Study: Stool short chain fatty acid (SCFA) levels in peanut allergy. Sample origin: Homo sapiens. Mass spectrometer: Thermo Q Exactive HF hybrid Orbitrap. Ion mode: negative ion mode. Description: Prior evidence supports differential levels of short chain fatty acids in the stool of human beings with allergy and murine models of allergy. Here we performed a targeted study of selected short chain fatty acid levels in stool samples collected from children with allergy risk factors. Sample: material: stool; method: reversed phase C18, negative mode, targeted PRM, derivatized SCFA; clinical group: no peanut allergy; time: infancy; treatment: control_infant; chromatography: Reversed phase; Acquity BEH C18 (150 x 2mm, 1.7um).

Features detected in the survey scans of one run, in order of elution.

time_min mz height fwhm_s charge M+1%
10.31 315.0730 1.6e4 3 - -
10.31 358.1772 1.5e4 15 - -
10.31 395.1295 1.3e4 24 - -
10.31 321.1339 7.9e3 3 - -
10.31 243.9555 6.7e3 5 - -
10.32 224.9120 6.7e3 3 - -
10.32 455.1216 2.1e4 4 - -
10.32 457.1193 7.9e3 3 - -
10.32 410.1615 6.8e3 10 - -
10.33 357.1550 2.5e4 5 - -
10.33 269.1391 1.4e4 6 - -
10.33 229.9004 1.1e4 14 - -
10.33 321.1526 7.0e3 2 - -
10.33 389.1312 1.0e4 3 - -
10.33 368.1472 9.8e3 3 - -
10.33 414.1530 8.6e3 2 - -
10.33 350.9233 6.6e3 4 - -
10.34 482.1403 9.3e3 3 - -
10.34 413.1369 7.5e3 2 - -
10.34 388.1374 1.0e4 3 - -
10.34 259.8158 6.6e3 3 - -
10.35 425.1632 2.4e4 3 - -
10.35 466.1534 2.2e4 4 - -
10.35 219.9493 8.2e3 8 - -
10.35 196.9430 6.9e3 13 - -
10.35 315.1597 2.1e4 3 - -
10.35 174.9963 1.5e4 4 - -
10.35 327.2171 1.1e4 3 - -
10.35 239.9345 6.4e3 4 - -
10.36 425.1249 1.0e4 12 - -
10.36 263.8890 7.1e3 18 - -
10.36 256.8458 6.9e3 9 - -
10.36 181.9309 6.3e3 14 - -
10.36 215.0506 1.6e4 6 - -
10.36 287.2226 1.1e4 15 - -
10.36 383.1335 8.8e3 7 - -
10.37 274.8853 7.5e3 3 - -
10.37 463.1381 7.2e3 9 - -
10.37 215.1645 1.8e4 5 - -
10.37 339.1808 1.2e4 4 - -
10.37 361.1652 1.2e4 3 - -
10.37 200.1283 8.9e3 44 - -
10.37 253.1440 7.4e3 5 - -
10.37 217.1438 6.9e3 9 - -
10.37 394.1382 6.9e3 3 - -
10.38 255.1597 6.7e3 7 - -
10.38 283.1523 6.5e3 2 - -
10.38 320.8705 7.7e3 10 - -
10.38 264.9088 7.0e3 2 - -
10.38 187.9408 7.9e3 5 - -
10.38 162.0185 6.7e3 2 - -
10.39 353.1424 2.4e4 12 - -
10.39 379.0791 1.3e4 3 - -
10.39 285.2067 7.5e3 3 - -
10.39 394.8911 6.5e3 15 - -
10.39 168.8351 6.4e3 3 - -
10.39 400.9088 6.3e3 4 - -
10.40 187.8726 7.4e3 8 - -
10.41 159.9807 7.6e3 17 - -
10.41 184.8950 6.3e3 4 - -
10.41 297.0620 2.9e4 5 - -
10.41 459.8837 7.4e3 7 - -
10.41 430.8601 7.0e3 8 - -
10.41 327.9734 6.7e3 2 - -
10.41 219.9494 6.5e3 5 - -
10.42 174.9140 1.5e4 4 - -
10.42 180.9289 9.2e3 11 - -
10.42 385.8793 8.4e3 36 - -
10.42 180.8986 7.2e3 6 - -
10.42 219.8447 7.0e3 16 - -
10.42 288.9141 6.7e3 2 - -
10.42 313.1748 9.5e3 37 - -
10.42 357.1906 9.3e3 13 - -
10.42 244.1630 7.5e3 3 - -
10.43 396.1536 7.4e3 5 - -
10.44 423.1820 1.4e4 13 - -
10.44 299.1858 2.1e4 8 - -
10.44 196.9454 1.0e4 16 - -
10.44 388.8779 8.8e3 17 - -
10.44 265.1418 7.7e3 2 - -
10.44 199.0966 8.5e3 3 - -
10.44 174.0009 7.3e3 18 - -
10.44 369.9051 7.0e3 5 - -
10.44 292.9865 6.8e3 13 - -
10.45 297.0634 1.8e4 2 - -
10.45 397.2225 1.5e4 3 - -
10.45 311.1491 7.3e3 2 - -
10.45 379.1192 7.2e3 7 - -
10.45 397.1155 7.5e3 3 - -
10.45 342.9470 7.4e3 6 - -
10.45 236.8569 7.3e3 7 - -
10.45 244.9849 6.8e3 4 - -
10.45 198.9216 6.7e3 2 - -
10.46 334.1201 2.3e4 3 - -
10.46 351.2172 1.1e4 2 - -
10.46 221.0812 2.0e4 4 - -
10.46 447.1263 1.2e4 2 - -
10.46 257.1390 9.2e3 13 - -
10.46 305.9172 7.8e3 19 - -
10.47 471.2415 9.9e3 3 - -
10.47 283.1547 9.8e3 5 - -
10.47 286.9078 7.2e3 16 - -
10.47 187.9408 6.7e3 3 - -
10.47 385.1686 2.7e4 5 1 26
10.47 297.0594 2.3e4 4 - -
10.47 174.9134 1.4e4 6 - -
10.47 162.0185 6.6e3 7 - -
10.49 299.1281 1.4e4 4 - -
10.49 377.1400 9.6e3 18 - -
10.49 323.1495 9.6e3 4 - -
10.49 400.9087 7.6e3 9 - -
10.49 312.8582 7.5e3 2 - -
10.49 178.8143 7.3e3 6 - -
10.49 283.1183 7.0e3 4 - -
10.49 168.9190 6.9e3 3 - -
10.50 287.2224 1.4e4 4 - -
10.50 325.9006 6.5e3 15 - -
10.50 279.1056 6.4e3 2 - -
10.51 430.8598 6.3e3 7 - -
10.51 224.8823 9.3e3 44 - -
10.51 349.1650 8.1e3 5 - -
10.51 199.0966 7.5e3 1 - -
10.52 359.1706 2.3e4 4 - -
10.52 174.9962 1.5e4 8 - -
10.52 329.2328 7.1e3 2 - -
10.52 383.1061 6.7e3 4 - -
10.52 365.8884 6.5e3 5 - -
10.52 403.8778 6.3e3 4 - -
10.52 314.9234 7.0e3 3 - -
10.53 309.8561 7.2e3 14 - -
10.53 369.9050 7.0e3 7 - -
10.53 459.8838 8.0e3 4 - -
10.53 463.1379 7.2e3 3 - -
10.53 389.8910 7.0e3 3 - -
10.53 342.8723 6.8e3 8 - -
10.54 461.1224 1.2e4 6 - -
10.54 250.1443 9.6e3 45 - -
10.55 238.0714 8.0e3 2 - -
10.55 244.9848 6.9e3 4 - -
10.56 413.0726 9.4e3 3 - -
10.56 343.1852 7.8e3 7 - -
10.56 325.9004 7.5e3 6 - -
10.56 266.9940 6.7e3 2 - -
10.56 398.1248 1.8e4 3 - -
10.56 215.1644 1.6e4 3 - -
10.56 174.9136 1.5e4 10 - -
10.56 439.1402 8.0e3 7 - -
10.56 394.8912 6.7e3 20 - -
10.56 392.8691 6.6e3 9 - -
10.57 453.0651 8.3e3 3 - -
10.57 244.1536 6.8e3 3 - -
10.57 337.2016 6.5e3 2 - -
10.57 283.0853 6.4e3 9 - -
10.57 443.1052 2.6e4 4 1 22
10.58 299.1595 2.9e4 11 - -
10.58 439.0933 1.3e4 4 - -
10.58 187.8725 6.4e3 7 - -
10.58 199.0966 6.3e3 11 - -
10.58 346.1767 2.2e4 3 - -
10.58 369.1735 1.8e4 12 - -
10.58 352.9116 6.3e3 10 - -
10.59 491.0859 6.7e3 5 - -
10.59 178.8142 6.5e3 3 - -
10.60 321.1524 7.9e3 3 - -
10.60 162.0184 6.8e3 3 - -
10.60 372.1750 1.9e4 3 - -
10.60 453.2853 9.4e3 2 - -
10.60 209.9346 7.8e3 19 - -
10.60 239.1282 6.6e3 14 - -
10.60 305.9172 6.3e3 4 - -
10.61 270.0881 2.3e4 3 - -
10.61 296.1864 7.8e3 2 - -
10.61 351.1232 2.2e4 3 - -
10.61 253.9030 7.6e3 20 - -
10.62 377.2635 6.9e3 9 - -
10.62 263.8889 6.9e3 5 - -
10.62 297.2441 1.6e4 13 - -
10.62 174.9962 1.5e4 10 - -
10.62 290.1969 1.4e4 7 - -
10.62 297.0467 1.4e4 2 - -
10.62 343.0559 8.4e3 3 - -
10.62 151.0388 6.5e3 4 - -
10.62 277.9060 6.4e3 3 - -
10.63 397.2225 2.9e4 3 1 21
10.63 419.0753 2.4e4 3 - -
10.63 341.0591 1.4e4 3 - -
10.63 413.0584 9.3e3 5 - -
10.63 297.1164 7.4e3 17 - -
10.63 363.8688 7.1e3 6 - -
10.63 284.1002 6.6e3 3 - -
10.63 193.9312 6.6e3 1 - -
10.63 314.1674 6.5e3 3 - -
10.63 368.0779 1.1e4 4 - -
10.63 315.0572 1.1e4 3 - -
10.63 342.9470 9.8e3 9 - -
10.63 432.8646 8.3e3 20 - -
10.64 496.3203 1.1e4 15 - -
10.64 329.2327 9.7e3 6 - -
10.64 279.1056 7.7e3 5 - -
10.64 170.9843 8.1e3 32 - -
10.65 339.1807 1.9e4 4 - -
10.65 450.1228 9.4e3 2 - -
10.65 430.8597 7.9e3 2 - -
10.66 345.1468 1.2e4 2 - -
10.66 379.1192 1.1e4 11 - -
10.66 382.1350 2.6e4 3 - -
10.66 409.1317 1.3e4 3 - -
10.66 341.1952 8.8e3 25 - -
10.66 213.1488 8.6e3 10 - -
10.66 243.9555 7.4e3 10 - -
10.66 259.8157 6.7e3 3 - -
10.67 439.0902 1.1e4 3 - -
10.67 196.9454 1.0e4 8 - -
10.67 181.0155 8.8e3 26 - -
10.67 236.1034 6.6e3 2 - -
10.67 377.1398 6.6e3 5 - -
10.68 377.1576 2.6e4 3 - -
10.68 179.9016 7.0e3 5 - -
10.68 180.8986 6.8e3 8 - -
10.68 261.1883 2.8e4 3 - -
10.68 414.1493 2.2e4 4 - -
10.68 356.1145 7.5e3 4 - -
10.69 365.8884 8.6e3 3 - -
10.70 325.0777 1.7e4 5 - -
10.70 162.9113 7.9e3 11 - -
10.70 431.1315 2.1e4 3 - -
10.71 279.0845 8.0e3 6 - -
10.71 271.1911 7.7e3 5 - -
10.71 359.1704 6.4e3 1 - -
10.71 381.1348 2.3e4 2 - -
10.71 325.2884 2.1e4 8 - -
10.71 255.1506 1.5e4 3 - -
10.71 382.8608 8.1e3 30 - -
10.71 425.1248 7.1e3 11 - -
10.72 357.1550 1.6e4 4 - -
10.72 218.0563 8.5e3 2 - -
10.72 208.0719 2.9e4 3 - -
10.72 254.9051 6.4e3 4 - -
10.73 335.1470 1.2e4 3 - -
10.73 309.8561 7.3e3 13 - -
10.74 343.1745 2.6e4 15 - -
10.74 215.1645 1.4e4 4 - -
10.74 369.9050 6.7e3 8 - -
10.74 398.8860 9.1e3 21 - -
10.74 185.1173 7.6e3 7 - -
10.75 458.8611 7.0e3 3 - -
10.75 313.1152 1.6e4 3 - -
10.75 345.2064 1.4e4 3 - -
10.75 286.0959 1.1e4 3 - -
10.75 399.1373 8.1e3 15 - -
10.76 315.1806 9.9e3 4 - -
10.76 338.1970 8.8e3 3 - -
10.76 478.1486 7.3e3 6 - -
10.76 342.9471 6.7e3 4 - -
10.76 377.1401 6.4e3 3 - -
10.76 381.1352 1.7e4 2 - -
10.76 370.1406 8.7e3 5 - -
10.77 388.8907 7.9e3 20 - -
10.77 329.2327 7.4e3 6 - -
10.77 159.1015 6.8e3 11 - -
10.77 385.9384 6.7e3 26 - -
10.77 257.1390 7.2e3 20 - -
10.78 482.1062 7.2e3 2 - -
10.78 151.0388 7.0e3 6 - -
10.79 425.1613 1.5e4 6 - -
10.79 411.1647 6.8e3 2 - -
10.79 358.1771 2.7e4 4 - -
10.79 445.1112 2.2e4 3 - -
10.79 342.8723 9.3e3 14 - -
10.79 430.9276 7.9e3 3 - -
10.79 185.0809 7.8e3 36 - -
10.79 423.1609 7.7e3 5 - -
10.79 315.8329 7.5e3 7 - -
10.79 288.9142 7.0e3 4 - -
10.80 363.8688 6.7e3 10 - -
10.80 323.1499 2.2e4 4 - -
10.80 294.9845 7.7e3 10 - -
10.80 236.8570 7.1e3 6 - -
10.80 425.1249 6.6e3 4 - -
10.81 174.9956 1.4e4 10 - -
10.81 187.0602 6.7e3 4 - -
10.81 357.0949 1.6e4 3 - -
10.81 325.0831 1.1e4 2 - -
10.81 287.1861 8.4e3 3 - -
10.81 420.0906 7.0e3 1 - -
10.81 219.9493 6.6e3 4 - -
10.82 299.1595 1.7e4 2 - -
10.82 170.8321 9.5e3 42 - -
10.82 162.0185 6.9e3 5 - -
10.83 343.1852 9.4e3 11 - -
10.83 187.8726 6.6e3 4 - -
10.83 184.8946 6.4e3 4 - -
10.84 343.0791 1.5e4 2 - -
10.84 174.9137 1.5e4 14 - -
10.84 325.2917 1.2e4 2 - -
10.84 461.1225 7.7e3 7 - -
10.84 187.9408 6.5e3 12 - -
10.84 174.9975 6.4e3 1 - -
10.84 381.1354 1.8e4 6 - -
10.84 259.1910 7.8e3 3 - -
10.84 342.9471 6.5e3 6 - -
10.85 317.8301 7.1e3 5 - -
10.85 255.1208 1.1e4 2 - -
10.85 411.1648 8.9e3 4 - -
10.85 350.0599 8.0e3 2 - -
10.86 237.0642 2.1e4 3 - -
10.86 159.9379 8.4e3 33 - -
10.86 253.9546 6.4e3 3 - -
10.86 439.2558 6.3e3 3 - -
10.86 351.1234 8.5e3 2 - -
10.86 305.9171 6.9e3 4 - -
10.86 309.8561 6.4e3 4 - -
10.87 325.1113 7.8e3 14 - -
10.87 325.2867 2.9e4 10 1 20
10.87 236.1034 1.7e4 3 - -
10.87 229.1803 6.6e3 3 - -
10.88 314.1103 9.4e3 3 - -
10.88 324.1389 2.6e4 3 - -
10.88 341.1288 1.7e4 3 - -
10.88 257.1754 1.1e4 4 - -
10.88 327.2171 8.2e3 2 - -
10.89 278.1333 2.6e4 3 - -
10.89 369.9050 7.2e3 2 - -
10.89 248.9090 6.8e3 3 - -
10.89 274.8852 8.0e3 20 - -
10.90 379.1193 8.2e3 4 - -
10.90 357.1549 7.3e3 4 - -
10.90 215.0917 7.0e3 2 - -
10.90 388.8779 1.1e4 8 - -
10.90 185.0809 8.1e3 3 - -
10.90 299.0952 7.2e3 5 - -
10.90 244.9848 6.8e3 7 - -
10.90 321.1201 6.7e3 2 - -
10.90 475.1378 8.6e3 7 - -
10.90 481.0417 7.1e3 1 - -
10.90 355.1215 6.7e3 3 - -
10.91 343.1391 1.1e4 3 - -
10.91 481.1450 1.8e4 3 - -
10.91 403.1288 9.1e3 2 - -
10.91 209.0117 7.7e3 2 - -
10.92 297.1165 7.7e3 2 - -
10.92 357.3786 7.0e3 5 - -
10.92 385.9383 6.9e3 2 - -
10.92 333.1291 1.5e4 3 - -
10.93 408.1539 7.4e3 5 - -
10.93 150.9816 6.7e3 2 - -
10.93 297.0606 2.9e4 4 - -
10.93 170.9843 6.8e3 2 - -
10.93 360.8573 6.7e3 7 - -
10.94 448.1373 1.4e4 3 - -
10.94 315.8329 7.4e3 5 - -
10.94 393.8932 6.7e3 2 - -
10.95 335.0514 2.9e4 3 - -
10.95 181.9308 9.1e3 4 - -
10.96 199.0579 8.1e3 8 - -
10.96 213.1488 6.4e3 3 - -
